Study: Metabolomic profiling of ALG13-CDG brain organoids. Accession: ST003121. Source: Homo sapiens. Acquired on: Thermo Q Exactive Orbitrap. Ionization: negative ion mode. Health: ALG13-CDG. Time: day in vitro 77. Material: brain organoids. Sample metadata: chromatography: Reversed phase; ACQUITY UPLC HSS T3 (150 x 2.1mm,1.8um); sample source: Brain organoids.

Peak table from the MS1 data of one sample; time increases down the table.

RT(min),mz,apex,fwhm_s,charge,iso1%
27.24,329.244,3.9e6,10,1,17
27.24,323.186,1.4e6,10,1,18
27.24,227.213,1.1e6,10,-,-
27.25,385.307,1.2e6,20,1,23
27.25,364.260,7.2e5,13,-,-
27.25,213.197,7.1e5,10,-,-
27.26,375.278,4.0e6,16,1,21
27.26,426.322,7.2e5,14,1,25
27.27,666.615,1.5e6,10,1,46
27.30,238.181,1.5e6,16,-,-
27.30,190.124,9.7e5,13,-,-
27.30,267.208,7.5e5,12,-,-
27.31,252.160,2.0e6,19,-,-
27.33,328.212,5.1e6,14,1,18
27.33,609.522,1.6e6,6,1,36
27.34,224.166,5.7e6,15,1,14
27.34,270.207,4.8e6,18,-,-
27.34,234.150,8.6e5,17,-,-
27.35,339.301,2.4e6,20,1,23
27.35,283.110,1.0e6,9,-,-
27.35,320.181,6.7e5,13,-,-
27.36,330.228,3.6e6,28,1,18
27.37,271.211,7.6e5,19,-,-
27.38,299.234,3.4e6,13,1,16
27.38,318.184,2.3e6,14,-,-
27.38,312.179,3.2e6,10,1,14
27.38,570.486,1.6e6,8,1,37
27.38,499.376,8.2e5,9,-,-
27.38,329.208,7.6e5,12,-,-
27.38,389.302,6.5e5,12,-,-
27.39,513.392,3.3e6,10,1,30
27.39,461.360,5.7e5,7,-,-
27.39,501.391,5.4e5,9,-,-
27.39,326.164,5.1e5,10,-,-
27.40,126.129,2.6e6,11,1,9
27.40,314.197,1.3e6,18,-,-
27.41,396.323,6.4e5,16,-,-
27.42,509.360,2.6e6,14,1,32
27.42,495.344,5.8e5,16,-,-
27.42,444.308,5.4e5,16,-,-
27.42,269.121,5.3e5,21,-,-
27.45,362.280,1.4e6,12,1,24
27.45,360.238,7.9e5,16,-,-
27.45,393.275,7.3e5,28,-,-
27.45,511.376,5.5e5,12,-,-
27.46,290.176,1.7e6,11,1,19
27.48,222.150,1.4e6,39,-,-
27.48,226.181,8.2e5,37,-,-
27.48,241.072,5.1e5,7,-,-
27.48,315.265,5.0e5,23,-,-
27.50,254.212,1.7e6,13,-,-
27.50,250.181,1.1e6,17,-,-
27.51,314.233,2.3e6,14,-,-
27.51,328.249,1.7e6,20,-,-
27.54,206.155,1.2e7,13,1,15
27.54,348.217,1.2e6,12,1,19
27.55,337.285,4.2e6,13,1,23
27.55,358.223,1.9e6,14,1,19
27.55,287.222,9.7e5,16,-,-
27.56,193.123,3.9e6,14,1,15
27.56,300.218,1.3e6,15,1,20
27.56,313.249,1.2e6,12,-,-
27.56,410.255,6.5e5,63,-,-
27.57,297.218,2.9e6,21,-,-
27.57,344.263,6.7e5,16,-,-
27.59,381.275,8.8e6,10,1,22
27.59,292.191,2.6e6,10,1,21
27.60,281.223,8.9e6,12,1,17
27.60,343.259,3.5e6,14,-,-
27.60,317.200,1.6e6,10,1,16
27.60,508.376,1.2e6,8,1,28
27.60,293.187,7.5e5,15,-,-
27.61,341.244,1.6e7,12,1,19
27.62,327.228,1.3e6,13,-,-
27.62,268.228,7.7e5,19,-,-
27.62,277.181,2.4e6,10,1,17
27.62,294.207,1.6e6,13,-,-
27.62,321.254,1.3e6,11,1,22
27.62,315.228,9.1e5,14,-,-
27.64,357.311,5.1e5,20,-,-
27.65,316.249,1.7e6,14,1,22
27.66,437.339,1.4e6,26,1,32
27.67,394.260,2.8e6,14,1,22
27.68,345.239,5.1e5,17,-,-
27.68,271.191,5.0e5,11,-,-
27.70,421.271,5.6e5,16,-,-
27.71,564.439,9.7e5,6,1,35
27.71,283.191,6.7e5,13,-,-
27.71,579.511,6.0e5,10,1,40
27.72,116.929,7.7e6,139,-,-
27.72,212.166,2.7e6,14,1,14
27.72,565.423,2.1e6,7,1,39
27.73,364.210,2.2e6,10,1,18
27.73,279.207,1.1e6,18,-,-
27.73,408.309,9.7e5,14,-,-
27.74,614.483,5.6e5,11,1,46
27.75,192.139,7.6e6,14,1,13
27.75,338.233,5.2e6,13,1,19
27.75,279.244,2.1e6,13,1,18
27.76,73.030,2.7e6,8,-,-
27.76,172.134,2.1e6,13,1,12
27.76,250.145,8.9e5,17,-,-
27.76,268.155,5.8e5,16,-,-
27.77,252.197,4.2e6,14,1,13
27.77,358.259,2.6e6,14,1,19
27.77,337.249,2.3e6,13,1,19
27.77,256.228,1.3e6,17,1,18
27.78,409.343,1.0e7,12,1,25
27.78,249.153,5.5e5,15,-,-
27.79,497.168,2.0e6,15,-,-
27.79,698.376,5.3e5,13,1,52
27.80,248.080,1.2e6,15,-,-
27.81,272.223,2.5e6,14,-,-
27.81,332.186,1.6e6,14,1,21
27.81,373.270,8.5e5,17,-,-
27.82,277.144,1.7e6,39,1,17
27.82,295.239,1.0e6,21,-,-
27.82,498.171,5.6e5,14,-,-
27.83,294.218,5.8e5,13,-,-
27.84,307.202,5.9e5,12,-,-
27.84,426.322,5.2e5,14,-,-
27.86,397.271,8.6e5,52,-,-
27.86,288.218,6.0e5,15,-,-
27.87,73.030,2.4e6,389,-,-
27.87,335.270,9.4e5,58,1,26
27.89,371.255,1.1e6,21,1,21
27.89,311.234,7.3e5,35,-,-
27.90,366.265,5.7e5,13,-,-
27.91,395.291,3.1e6,20,-,-
27.91,445.200,5.9e5,9,-,-
27.92,484.412,7.5e5,13,-,-
27.93,294.243,7.5e5,12,-,-
27.95,437.302,1.3e6,17,1,23
27.95,427.318,8.4e5,30,-,-
27.95,396.295,6.8e5,20,-,-
27.97,360.238,7.2e5,20,-,-
27.98,308.223,2.5e6,13,1,19
28.01,103.040,5.7e6,17,1,5
28.01,383.327,8.3e5,13,1,28
28.02,343.259,5.2e6,12,1,19
28.02,302.233,6.2e5,9,-,-
28.03,323.233,3.7e6,11,1,17
28.03,283.239,3.2e6,11,1,15
28.03,383.255,2.3e6,11,1,23
28.04,396.275,1.5e6,25,1,21
28.05,359.254,2.4e6,16,1,20
28.05,357.239,1.4e6,16,1,19
28.05,259.181,1.2e6,11,-,-
28.06,413.302,3.0e6,16,1,23
28.06,207.150,7.8e5,16,-,-
28.07,355.259,2.6e6,27,1,22
28.07,353.280,1.9e6,18,1,23
28.08,130.944,1.6e7,7,-,-
28.08,263.213,6.4e6,11,1,17
28.08,320.222,1.4e6,32,1,20
28.08,479.313,9.9e5,22,1,30
28.08,412.318,5.3e5,13,-,-
28.09,338.233,7.9e6,11,1,19
28.09,249.149,1.7e6,10,1,16
28.09,262.181,1.1e6,25,1,21
28.09,194.155,6.1e5,20,-,-
28.10,171.139,7.4e6,13,1,11
28.10,317.200,1.2e6,7,-,-
28.10,311.270,1.1e6,14,1,18
28.10,382.259,7.9e5,25,-,-
28.10,281.223,1.4e7,11,1,17
28.10,327.228,7.1e5,14,-,-
28.11,341.244,1.3e7,11,1,20
28.11,142.124,1.3e7,3,-,-
28.11,383.291,7.3e5,21,-,-
28.12,252.197,6.1e6,13,-,-
28.13,330.228,3.2e6,14,1,25
28.14,428.313,9.0e5,17,-,-
28.14,583.434,6.6e5,6,-,-
28.15,183.139,2.0e6,14,1,10
28.15,370.259,1.2e6,20,-,-
28.15,253.200,9.1e5,13,-,-
28.15,111.082,8.1e5,15,-,-
28.16,248.165,1.6e7,11,1,15
28.16,139.077,9.2e6,11,1,8
28.16,328.212,8.9e6,14,1,17
28.16,318.183,7.3e6,13,1,15
28.16,509.360,5.7e6,12,1,29
28.16,299.233,5.3e6,14,1,17
28.16,565.423,2.3e6,6,1,41
28.16,370.223,1.9e6,11,1,22
28.16,368.244,1.5e6,22,-,-
28.16,384.239,9.7e5,14,-,-
28.16,126.093,9.6e5,11,-,-
28.16,398.255,7.0e5,19,-,-
28.16,283.204,6.3e5,12,-,-
28.17,386.254,8.8e5,14,1,28
28.17,567.439,5.5e5,11,-,-
28.19,268.228,1.5e6,17,1,19
28.20,328.249,7.4e6,13,1,19
28.21,692.522,8.9e5,8,1,44
28.22,409.307,1.1e7,10,1,23
28.23,405.260,5.7e5,14,-,-
28.23,417.276,5.1e5,25,-,-
28.24,265.228,4.5e6,13,1,18
